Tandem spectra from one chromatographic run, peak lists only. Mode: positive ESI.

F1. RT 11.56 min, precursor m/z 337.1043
114.0915: 50, 191.1816: 100, 237.8778: 53, 270.8488: 56, 272.8335: 59, 273.8378: 50, 282.0498: 100, 282.8418: 59, 290.8430: 47, 292.8568: 74, 304.3100: 53, 306.8712: 74, 308.8602: 53, 308.9297: 91, 310.9614: 76, 325.8696: 44, 326.8791: 50, 329.8862: 56, 335.1816: 35

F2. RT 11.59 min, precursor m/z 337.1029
184.0757: 11, 214.0759: 12, 223.8824: 7, 255.1291: 8, 270.8881: 21, 272.8423: 6, 272.8805: 8, 277.8294: 7, 287.8095: 5, 298.9221: 11, 308.8667: 9, 310.8441: 6, 311.8802: 7, 314.9423: 5, 331.8793: 6, 337.1065: 100

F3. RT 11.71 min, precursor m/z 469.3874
109.0657: 8, 184.8871: 5, 192.9017: 6, 284.8080: 13, 285.8172: 5, 303.8203: 6, 303.8987: 9, 326.1762: 6, 331.8337: 7, 336.9763: 5, 346.7949: 5, 352.7919: 11, 357.7648: 6, 359.9718: 8, 362.8266: 5, 405.3869: 7, 412.7974: 5, 428.7368: 7, 440.7571: 7, 452.1212: 6, 466.5369: 24, 467.0771: 5, 467.3734: 6, 467.5345: 18, 469.3864: 100

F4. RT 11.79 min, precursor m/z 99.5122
79.0013: 9, 88.0052: 44, 96.0137: 16, 97.0094: 100

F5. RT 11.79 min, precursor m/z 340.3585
144.1413: 8, 163.0733: 17, 165.0947: 9, 201.1101: 13, 277.1091: 7, 281.0803: 7, 319.0773: 9, 321.3300: 7, 334.8632: 6, 338.0733: 10, 338.3476: 23, 340.3589: 100

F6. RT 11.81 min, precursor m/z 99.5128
88.0018: 12, 89.0038: 46, 96.0090: 19, 97.0103: 100, 97.0283: 24, 98.0065: 40

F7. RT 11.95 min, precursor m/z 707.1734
80.9500: 3, 81.0330: 2, 87.0452: 2, 147.0657: 3, 193.0403: 2, 213.1395: 3, 225.0559: 3, 239.8143: 3, 263.2363: 3, 269.0388: 3, 288.9525: 3, 293.6918: 4, 297.0859: 2, 299.0417: 3, 301.0534: 5, 303.0160: 3, 354.7771: 2, 354.8004: 2, 355.0774: 3, 357.0640: 3, 362.0309: 3, 371.1130: 3, 372.1023: 4, 373.0937: 6, 423.8191: 2, 430.0923: 3, 431.1119: 3, 466.8174: 2, 546.6675: 2, 563.5032: 3, 636.6085: 3, 641.9589: 2, 659.5933: 3, 663.6078: 2, 664.7068: 2, 707.1704: 100

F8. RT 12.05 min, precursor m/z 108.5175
87.0073: 100, 97.9161: 54, 98.9585: 51, 106.0133: 49

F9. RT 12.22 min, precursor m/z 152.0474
100.0066: 8, 123.0933: 5, 124.0629: 14, 133.9113: 10, 134.0716: 7, 152.0473: 100

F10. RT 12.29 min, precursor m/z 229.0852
119.9734: 14, 131.0502: 5, 141.9882: 7, 142.9605: 4, 149.0695: 5, 165.9640: 8, 168.0640: 6, 177.9530: 7, 181.9798: 8, 184.8934: 7, 186.9818: 10, 187.0761: 7, 187.0949: 7, 189.0261: 5, 199.0367: 9, 212.0692: 7, 213.0576: 10, 214.0606: 11, 215.0632: 14, 219.1153: 8, 229.0831: 100

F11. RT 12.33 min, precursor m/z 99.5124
88.0045: 48, 88.0469: 24, 92.9464: 13, 96.0095: 24, 97.0090: 100, 97.0377: 8, 98.0103: 21

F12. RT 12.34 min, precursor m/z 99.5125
74.9364: 5, 78.9976: 9, 97.0085: 100, 98.0095: 8

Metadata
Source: Citrus sinensis
Instrument: maXis 4G
Preparation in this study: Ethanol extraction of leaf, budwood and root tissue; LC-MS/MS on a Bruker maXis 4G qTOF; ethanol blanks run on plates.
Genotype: rootstock Swingle
Extract: ethanol
Setting: orchard grove
Disease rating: 3
Health: Sick
Material: Budwood
Strain: Hamlin scion
Project: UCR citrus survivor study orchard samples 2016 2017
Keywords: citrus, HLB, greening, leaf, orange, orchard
